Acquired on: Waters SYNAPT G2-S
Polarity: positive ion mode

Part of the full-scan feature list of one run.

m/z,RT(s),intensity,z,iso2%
241.882,88,3.2e2,-,-
188.948,88,3.2e2,-,-
244.933,89,2.6e2,-,-
220.904,89,2.3e2,-,-
178.908,95,1.7e3,-,-
197.919,95,3.5e2,-,-
200.856,95,2.1e2,-,-
217.861,95,2.0e2,-,-
310.859,97,2.0e2,-,-
224.917,98,2.2e2,-,-
172.951,101,2.6e2,-,-
254.866,101,2.1e2,-,-
136.930,102,4.2e2,-,-
278.832,102,2.0e2,-,-
186.964,103,2.6e2,-,-
219.934,103,2.4e2,-,-
240.890,103,2.0e2,-,-
264.870,104,2.2e2,-,-
174.990,104,1.9e2,-,-
166.929,104,1.8e2,-,-
188.999,105,4.1e2,-,-
116.971,105,2.8e2,-,-
232.882,105,2.3e2,-,-
184.928,105,2.2e2,-,-
159.945,105,1.8e2,-,-
234.949,106,2.1e2,-,-
119.086,106,2.0e2,-,-
247.892,107,1.8e2,-,-
198.917,109,2.8e2,-,-
201.886,110,1.9e2,-,-
164.969,110,1.8e2,-,-
236.946,112,1.8e2,-,-
195.910,113,2.0e2,-,-
318.050,114,2.2e2,-,-
133.978,114,2.0e2,-,-
233.184,115,2.0e2,-,-
179.909,117,2.3e2,-,-
232.927,117,2.0e2,-,-
178.948,117,1.8e2,-,-
234.950,118,2.0e2,-,-
